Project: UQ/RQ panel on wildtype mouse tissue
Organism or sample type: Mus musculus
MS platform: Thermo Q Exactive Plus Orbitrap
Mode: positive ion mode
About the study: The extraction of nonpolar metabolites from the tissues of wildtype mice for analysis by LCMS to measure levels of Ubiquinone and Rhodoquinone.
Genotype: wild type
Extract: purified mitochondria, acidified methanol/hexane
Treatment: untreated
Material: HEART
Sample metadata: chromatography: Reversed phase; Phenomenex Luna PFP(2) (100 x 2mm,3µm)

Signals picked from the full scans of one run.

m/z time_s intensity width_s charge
661.634 327 1.5e4 13 -
692.695 327 1.4e4 7 -
658.631 327 2.3e4 4 1
600.607 327 1.6e4 55 1
782.565 328 2.3e4 27 -
879.603 328 2.0e4 9 -
601.465 328 2.0e4 74 -
811.570 328 1.9e4 12 -
622.436 328 1.5e4 57 -
913.739 328 1.5e4 24 -
611.626 328 3.3e4 6 -
649.438 328 2.0e4 12 1
780.552 328 1.9e4 19 -
785.576 328 1.7e4 6 -
734.561 328 1.6e4 76 -
749.544 328 1.5e4 34 -
994.797 329 2.1e4 2 1
834.599 329 1.7e4 15 -
706.520 329 1.5e4 11 -
696.656 330 2.7e4 50 -
745.671 330 1.9e4 4 -
777.580 330 1.9e4 71 -
854.575 330 1.6e4 6 -
797.539 330 1.6e4 9 -
808.577 330 1.9e4 70 1
690.533 330 1.8e4 8 -
972.774 331 3.2e4 11 -
633.645 331 3.0e4 11 -
828.702 331 2.5e4 8 1
818.461 331 2.0e4 7 -
977.723 331 1.5e4 7 -
867.717 331 1.5e4 2 -
780.547 332 1.9e4 19 1
879.610 332 1.8e4 47 -
790.588 332 1.8e4 14 -
927.774 332 1.5e4 4 -
893.702 332 2.5e4 38 -
897.735 332 2.1e4 23 -
923.768 332 1.6e4 20 -
965.695 333 2.2e4 6 1
751.525 333 2.0e4 10 -
834.610 333 1.4e4 6 -
926.769 333 1.4e4 18 -
645.499 336 2.4e4 43 -
719.556 336 1.5e4 4 -
612.509 337 1.6e4 42 -
841.697 338 2.3e4 6 -
836.586 338 2.1e4 43 -
689.531 338 1.9e4 42 -
920.703 338 1.5e4 4 -
840.699 338 2.4e4 5 -
900.744 338 2.1e4 19 -
899.745 338 1.5e4 15 -
794.612 338 1.4e4 22 -
790.579 339 1.9e4 28 -
733.553 339 1.6e4 9 -
848.635 339 1.4e4 65 -
868.721 339 1.8e4 13 -
847.656 339 1.6e4 10 -
689.524 339 1.5e4 7 -
764.677 341 1.6e4 3 1
970.788 341 2.2e4 6 1
785.586 341 2.1e4 46 -
869.723 341 1.9e4 14 -
868.737 341 1.9e4 7 -
843.714 342 2.2e4 13 1
896.735 343 2.2e4 10 -
923.778 343 1.8e4 5 1
700.560 343 1.6e4 30 -
922.743 343 1.6e4 15 -
897.742 343 2.5e4 15 -
871.725 343 1.7e4 31 -
649.429 343 1.7e4 4 -
832.638 343 1.6e4 5 -
707.489 343 1.5e4 34 -
674.509 344 1.5e4 36 -
809.580 344 1.6e4 6 -
611.629 345 2.9e4 8 -
673.525 345 1.9e4 14 -
840.544 345 1.6e4 12 -
651.562 345 1.6e4 7 -
677.488 345 1.6e4 23 -
659.515 345 1.5e4 7 -
792.569 346 2.3e4 29 -
836.593 346 1.6e4 8 -
811.576 346 2.1e4 31 -
793.607 346 2.0e4 8 -
605.405 347 1.6e4 11 -
796.530 347 3.3e4 151 -
661.504 347 2.3e4 19 -
782.570 347 2.2e4 7 -
692.697 347 2.2e4 9 1
777.590 347 1.6e4 6 -
731.422 349 1.4e4 18 -
702.533 349 2.3e4 26 -
856.734 349 2.1e4 11 -
776.588 352 1.5e4 4 -
820.617 352 1.5e4 6 -
814.648 352 1.5e4 6 -
791.549 352 1.4e4 9 -
643.612 352 2.4e4 10 1
816.647 352 2.0e4 65 -
774.589 352 1.9e4 60 -
746.572 352 1.9e4 7 -
834.605 352 1.9e4 41 -
762.578 352 1.6e4 31 -
924.284 352 1.5e4 9 1
836.580 354 1.9e4 27 -
894.739 354 1.7e4 12 -
818.458 354 1.6e4 4 -
809.573 354 1.4e4 5 -
952.754 354 1.5e4 2 -
659.507 354 1.5e4 36 -
972.784 354 1.4e4 7 1
780.555 355 2.1e4 13 -
925.750 355 1.9e4 4 -
854.584 355 1.9e4 38 -
790.596 355 1.8e4 6 -
645.497 355 2.4e4 6 -
661.498 355 2.4e4 6 -
926.751 355 2.0e4 4 1
925.731 355 1.9e4 4 -
809.581 355 1.5e4 14 -
762.566 356 1.7e4 6 -
792.585 357 2.5e4 10 -
923.786 357 1.9e4 11 -
601.473 357 1.8e4 4 -
819.596 357 1.7e4 52 -
767.532 357 2.0e4 63 1
639.653 357 1.7e4 49 -
605.411 357 1.7e4 10 -
677.477 357 1.4e4 6 -
869.716 358 1.8e4 18 -
918.693 360 2.5e4 6 -
631.549 360 1.8e4 3 -
924.801 360 1.7e4 5 1
907.645 360 1.6e4 7 -
872.774 360 1.4e4 5 -
902.715 360 3.1e4 7 -
793.595 360 2.1e4 32 -
917.696 362 3.2e4 9 -
642.513 362 3.1e4 17 -
665.585 362 2.2e4 10 -
619.436 362 1.4e4 23 -
751.530 362 2.1e4 10 -
782.565 362 1.9e4 34 1
785.592 362 1.7e4 14 -
724.508 362 1.5e4 5 -
809.586 362 1.4e4 2 -
687.386 363 2.1e4 38 -
629.500 363 2.0e4 99 -
861.487 363 1.7e4 14 -
875.688 363 1.8e4 10 -
605.530 363 1.5e4 41 -
837.589 363 1.4e4 9 -
875.702 364 1.9e4 9 -
766.687 364 1.8e4 6 -
891.673 364 1.7e4 12 -
762.572 364 1.6e4 49 -
794.607 364 1.6e4 20 -
797.526 364 1.5e4 6 -
733.545 365 1.5e4 18 -
777.591 365 1.5e4 3 -
749.542 365 1.4e4 17 -
758.449 365 1.4e4 6 -
792.580 367 2.5e4 29 -
649.435 367 1.9e4 40 -
811.582 367 1.7e4 4 -
900.753 367 1.7e4 6 -
880.610 367 1.4e4 7 -
780.553 367 2.2e4 23 -
840.564 367 1.5e4 26 -
920.693 367 1.5e4 4 -
611.616 368 3.3e4 7 -
948.802 368 2.3e4 6 1
836.590 368 1.6e4 16 -
811.573 368 1.5e4 6 -
659.508 368 1.5e4 10 -
648.472 369 1.5e4 11 -
790.592 370 1.7e4 13 -
922.784 370 2.6e4 9 -
757.464 371 1.6e4 72 -
861.501 371 1.5e4 4 -
777.584 373 1.6e4 25 -
611.630 374 3.2e4 5 -
837.586 374 1.6e4 63 -
881.749 376 1.5e4 5 -
687.404 376 1.4e4 10 -
677.483 376 1.8e4 15 -
638.652 379 3.0e4 8 -
687.386 379 2.0e4 16 -
666.466 379 1.8e4 40 -
785.596 379 1.7e4 14 -
611.630 379 3.1e4 4 -
793.601 379 2.1e4 12 1
700.565 379 1.7e4 9 -
686.544 380 2.8e4 22 1
710.505 380 1.9e4 63 -
677.476 380 1.6e4 11 -
717.555 380 1.5e4 28 -
759.570 381 1.9e4 16 -
751.520 381 1.8e4 13 -
791.544 381 1.7e4 7 -
928.744 381 1.6e4 6 -
969.714 381 1.6e4 9 -
733.543 381 1.4e4 10 -
948.804 381 3.3e4 8 1
861.500 381 1.4e4 9 -
879.607 382 2.2e4 13 -
900.768 382 1.9e4 2 -
767.532 382 1.9e4 16 -
943.717 382 1.7e4 8 1
920.696 383 2.0e4 10 -
645.501 383 2.0e4 42 -
744.578 383 1.9e4 46 -
656.529 383 1.8e4 4 -
902.689 383 1.5e4 20 -
797.524 383 1.5e4 9 -
918.692 383 1.4e4 8 -
707.490 383 1.4e4 11 -
772.645 384 2.6e4 10 -
896.764 384 2.5e4 7 1
715.594 384 1.8e4 6 -
684.568 384 1.5e4 9 1
897.745 384 2.3e4 20 -
642.497 384 2.3e4 7 -
656.520 384 1.5e4 9 -
749.538 386 1.5e4 13 -
790.578 386 1.5e4 4 -
731.497 386 1.5e4 17 -
780.540 386 1.4e4 6 -
665.592 388 2.1e4 12 -
790.590 388 1.9e4 33 -
854.576 388 1.8e4 31 1
743.626 388 1.6e4 10 -
609.595 388 1.5e4 6 -
852.718 388 1.4e4 8 -
858.673 388 1.4e4 4 -
921.724 388 3.1e4 18 -
926.826 388 2.3e4 6 -
935.694 388 1.8e4 11 1
677.484 388 1.7e4 15 -
885.698 388 1.4e4 20 -
840.568 388 1.4e4 12 -
742.627 389 2.1e4 13 -
961.702 389 1.6e4 7 1
819.793 389 1.5e4 11 -
851.718 389 2.2e4 8 1
690.527 389 1.9e4 87 -
858.664 389 1.9e4 43 -
684.562 389 1.7e4 7 -
723.509 391 3.1e4 152 -
867.683 391 3.1e4 9 1
692.616 391 2.9e4 25 -
869.696 391 2.0e4 11 -
868.701 391 1.9e4 5 -
746.563 391 1.9e4 42 -
946.720 391 1.6e4 34 -
842.675 391 1.5e4 18 -
870.720 391 1.5e4 11 -
619.430 391 1.4e4 33 -
642.507 391 2.8e4 15 -
649.426 391 2.0e4 4 -
680.611 391 1.6e4 37 -
733.554 391 1.6e4 11 1
911.712 391 1.5e4 8 -
821.745 392 2.1e4 8 -
797.531 392 1.9e4 13 -
700.564 392 1.8e4 7 -
731.495 392 1.5e4 7 -
909.683 392 1.5e4 20 1
825.700 392 2.0e4 10 1
880.607 392 1.6e4 7 -
767.532 393 2.0e4 10 -
834.599 393 1.4e4 4 -
794.740 394 2.0e4 4 -
818.469 394 1.8e4 11 -
869.711 394 1.8e4 18 -
832.629 394 1.8e4 39 -
757.466 394 1.5e4 17 -
822.741 394 1.5e4 12 1
687.387 394 1.9e4 7 -
662.608 394 1.8e4 41 -
673.526 394 1.6e4 9 -
656.522 394 1.6e4 55 -
642.606 396 3.1e4 29 -
836.580 396 2.0e4 34 -
649.441 396 1.9e4 22 -
605.416 396 1.9e4 23 -
804.604 396 1.5e4 38 -
695.636 397 2.9e4 42 -
609.599 397 2.1e4 4 -
608.602 399 3.1e4 26 -
637.595 400 2.8e4 41 -
601.468 400 2.1e4 31 -
897.748 400 1.5e4 3 -
840.569 400 1.4e4 15 -
699.407 400 1.5e4 39 -
818.614 400 1.4e4 31 -
898.777 401 1.9e4 10 -
635.465 402 3.3e4 9 -
609.607 402 2.5e4 14 -
767.532 402 1.9e4 18 -
625.602 402 1.7e4 42 -
818.473 402 1.7e4 10 -
693.470 402 1.5e4 7 -
682.487 404 2.3e4 133 -
777.581 405 1.5e4 23 -
633.634 405 1.5e4 3 -
792.581 406 2.5e4 12 -
834.599 406 1.6e4 26 -
788.897 406 1.5e4 28 -
797.524 407 1.5e4 7 -
858.675 407 1.4e4 5 -
658.509 407 3.1e4 121 -
618.632 407 2.5e4 44 -
793.596 407 2.3e4 99 -
776.580 407 2.0e4 36 -
673.534 407 1.8e4 17 -
749.549 407 1.6e4 10 -
863.619 408 2.0e4 21 -
907.652 408 1.9e4 35 -
611.360 408 1.5e4 4 -
934.883 408 1.4e4 12 -
721.493 408 1.4e4 17 -
791.557 408 1.6e4 12 -
834.761 408 1.5e4 9 1
629.501 409 1.9e4 94 -
609.598 410 2.1e4 17 -
751.526 410 1.9e4 76 -
832.646 410 1.9e4 21 -
677.484 410 1.9e4 38 -
811.571 410 1.8e4 20 -
633.646 412 2.3e4 17 -
605.528 412 1.9e4 34 -
818.470 412 1.9e4 14 -
700.557 412 1.8e4 31 -
894.707 412 1.7e4 37 -
632.476 412 1.6e4 6 -
909.692 412 1.4e4 15 -
689.528 412 2.0e4 39 -
710.506 412 2.0e4 60 -
775.579 412 1.6e4 31 -
869.705 413 1.7e4 11 -
619.424 413 1.6e4 7 -
777.582 415 1.6e4 37 -
836.590 416 1.6e4 10 -
832.647 416 1.5e4 6 -
719.552 416 1.4e4 6 -
926.809 418 2.3e4 9 -
746.568 418 1.7e4 17 -
926.820 418 2.8e4 9 1
767.535 418 2.0e4 58 -
689.521 418 1.9e4 16 -
919.706 418 1.7e4 6 -
963.717 418 1.5e4 11 -
902.829 419 3.0e4 9 -
964.716 419 2.3e4 7 -
604.609 419 1.9e4 46 -
749.542 419 1.7e4 32 -
881.614 419 1.7e4 4 -
819.595 419 1.5e4 67 -
707.488 419 1.5e4 18 -
898.755 420 1.7e4 14 -
649.438 420 1.7e4 4 -
687.407 420 1.4e4 13 -
835.567 421 2.1e4 21 1
719.543 421 1.4e4 9 -
937.708 421 2.1e4 9 1
774.586 421 2.1e4 44 -
659.509 421 1.9e4 77 -
733.555 421 1.8e4 8 -
744.581 421 1.8e4 32 -
787.593 421 1.8e4 5 -
911.697 421 1.6e4 20 -
965.714 421 1.4e4 9 -
746.562 422 1.6e4 11 -
874.264 423 2.3e4 10 -
673.527 423 2.0e4 15 -
840.557 423 1.5e4 10 -
885.689 423 1.4e4 14 -
875.265 424 2.2e4 9 1
827.713 424 1.8e4 10 1
856.169 424 1.5e4 9 -
822.758 424 2.3e4 7 -
704.516 426 2.4e4 132 -
732.556 426 3.1e4 224 -
631.627 426 3.0e4 36 -
633.647 426 2.7e4 59 -
601.469 426 2.3e4 33 -
792.584 426 2.2e4 15 -
920.703 426 2.1e4 32 -
832.644 426 2.0e4 4 -
836.573 426 1.9e4 6 -
790.588 426 1.9e4 28 -
871.714 426 1.7e4 20 -
909.691 426 1.6e4 25 -
891.673 426 1.6e4 8 -
602.589 426 1.4e4 13 -
673.534 427 1.8e4 22 -
